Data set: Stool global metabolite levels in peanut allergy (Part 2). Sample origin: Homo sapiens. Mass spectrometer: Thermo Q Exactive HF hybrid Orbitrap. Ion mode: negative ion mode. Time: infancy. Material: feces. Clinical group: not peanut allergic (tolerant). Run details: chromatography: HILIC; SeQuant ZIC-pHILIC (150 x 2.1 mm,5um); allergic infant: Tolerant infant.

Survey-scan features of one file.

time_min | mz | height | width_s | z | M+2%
25.68 | 96.9764 | 4.1e4 | 22 | - | -
25.70 | 88.0393 | 9.3e4 | 35 | - | -
25.70 | 89.0386 | 6.2e4 | 6 | - | -
25.70 | 101.0031 | 4.6e4 | 22 | - | -
25.77 | 89.0387 | 6.6e4 | 9 | - | -
25.81 | 116.0709 | 8.6e4 | 17 | - | -
25.81 | 101.0234 | 4.6e4 | 5 | - | -
25.85 | 100.9664 | 6.0e4 | 22 | - | -
25.88 | 101.0233 | 6.6e4 | 9 | - | -
25.88 | 364.8731 | 4.1e4 | 60 | - | -
25.94 | 250.9201 | 6.1e4 | 74 | - | -
25.94 | 311.8910 | 4.5e4 | 20 | - | -
26.00 | 88.0393 | 8.4e4 | 22 | - | -
26.00 | 129.0548 | 5.7e4 | 20 | - | -
26.02 | 117.0185 | 5.2e4 | 42 | - | -
26.02 | 145.9784 | 4.5e4 | 8 | - | -
26.05 | 116.0707 | 1.0e5 | 142 | - | -
26.05 | 93.0003 | 8.4e4 | 386 | - | -
26.05 | 101.0233 | 6.5e4 | 5 | - | -
26.05 | 133.0862 | 4.5e4 | 56 | - | -
26.05 | 101.9798 | 4.5e4 | 21 | - | -
26.07 | 389.8698 | 5.0e4 | 62 | 2 | -
26.11 | 87.0077 | 6.0e4 | 86 | - | -
26.18 | 75.0076 | 4.7e4 | 82 | - | -
26.18 | 930.6883 | 4.2e4 | 34 | - | -
26.18 | 115.0390 | 4.2e4 | 19 | - | -
26.20 | 146.9789 | 6.6e4 | 33 | - | -
26.22 | 484.8500 | 7.9e4 | 41 | - | -
26.22 | 101.9878 | 7.6e4 | 18 | - | -
26.22 | 129.0549 | 7.6e4 | 23 | - | -
26.22 | 101.9797 | 6.9e4 | 18 | - | -
26.22 | 185.9708 | 5.2e4 | 24 | - | -
26.24 | 367.8814 | 2.0e5 | 36 | - | -
26.24 | 100.9660 | 2.0e5 | 14 | - | -
26.24 | 356.9038 | 1.6e5 | 22 | - | -
26.24 | 144.9428 | 8.2e4 | 17 | - | -
26.24 | 89.0081 | 7.4e4 | 28 | - | -
26.24 | 188.8914 | 6.1e4 | 10 | - | -
26.24 | 665.7788 | 5.3e4 | 25 | - | -
26.24 | 685.7737 | 4.6e4 | 27 | - | -
26.26 | 101.0023 | 1.3e5 | 10 | - | -
26.26 | 506.8318 | 1.1e5 | 37 | - | -
26.26 | 145.9781 | 1.0e5 | 19 | - | -
26.26 | 101.0597 | 7.4e4 | 17 | - | -
26.26 | 117.0184 | 5.6e4 | 21 | - | -
26.26 | 133.0861 | 5.5e4 | 11 | - | -
26.26 | 559.8130 | 5.3e4 | 15 | - | -
26.26 | 200.9567 | 4.9e4 | 32 | - | -
26.26 | 632.7916 | 4.1e4 | 9 | - | -
26.28 | 222.9144 | 2.1e5 | 34 | - | -
26.28 | 101.0031 | 2.0e5 | 13 | - | -
26.28 | 312.9140 | 1.8e5 | 18 | - | -
26.28 | 824.7246 | 9.6e4 | 30 | - | -
26.28 | 378.8858 | 9.3e4 | 24 | - | -
26.28 | 122.9907 | 8.1e4 | 8 | - | -
26.28 | 440.8862 | 8.0e4 | 23 | - | -
26.28 | 168.9609 | 5.8e4 | 25 | - | -
26.28 | 151.0393 | 5.6e4 | 76 | - | -
26.28 | 102.9888 | 5.4e4 | 28 | - | -
26.31 | 612.7961 | 1.4e5 | 33 | 1 | -
26.31 | 84.9895 | 1.1e5 | 29 | - | -
26.31 | 101.0232 | 5.7e4 | 9 | - | -
26.31 | 262.9071 | 5.5e4 | 33 | - | -
26.31 | 85.9847 | 5.3e4 | 41 | - | -
26.31 | 328.8789 | 4.8e4 | 163 | - | -
26.31 | 105.9350 | 4.7e4 | 52 | - | -
26.31 | 142.9622 | 4.5e4 | 14 | - | -
26.33 | 145.9828 | 2.2e5 | 24 | - | -
26.33 | 166.9965 | 7.4e4 | 12 | - | -
26.33 | 145.0068 | 7.4e4 | 15 | - | -
26.33 | 89.0388 | 6.6e4 | 15 | - | -
26.33 | 312.9015 | 6.1e4 | 183 | - | -
26.33 | 190.9543 | 6.0e4 | 22 | - | -
26.33 | 188.9867 | 5.7e4 | 12 | - | -
26.33 | 190.9429 | 5.7e4 | 19 | - | -
26.33 | 162.9977 | 5.1e4 | 12 | - | -
26.33 | 91.0373 | 4.4e4 | 9 | - | -
26.33 | 233.1543 | 4.3e4 | 125 | - | -
26.33 | 119.0341 | 4.1e4 | 17 | - | -
26.35 | 268.9242 | 1.5e5 | 18 | - | -
26.35 | 100.0005 | 7.1e4 | 25 | - | -
26.35 | 718.7600 | 6.4e4 | 30 | - | -
26.35 | 143.0706 | 4.5e4 | 27 | - | -
26.37 | 124.0007 | 1.5e5 | 25 | - | -
26.37 | 228.9573 | 1.4e5 | 24 | - | -
26.37 | 250.9393 | 1.2e5 | 24 | - | -
26.37 | 189.9421 | 9.9e4 | 20 | - | -
26.37 | 166.9174 | 8.7e4 | 17 | - | -
26.37 | 188.8921 | 6.7e4 | 9 | - | -
26.37 | 162.9214 | 6.0e4 | 17 | - | -
26.37 | 229.9348 | 5.9e4 | 15 | - | -
26.37 | 546.8248 | 5.0e4 | 32 | - | -
26.39 | 347.8852 | 2.7e5 | 36 | - | -
26.39 | 246.9295 | 1.5e5 | 30 | 1 | -
26.39 | 440.8602 | 1.2e5 | 37 | - | -
26.39 | 122.9416 | 8.1e4 | 19 | - | -
26.39 | 150.9616 | 6.6e4 | 19 | - | -
26.41 | 180.9575 | 2.4e5 | 37 | - | -
26.41 | 101.0024 | 1.6e5 | 14 | - | -
26.41 | 167.9601 | 1.1e5 | 25 | - | -
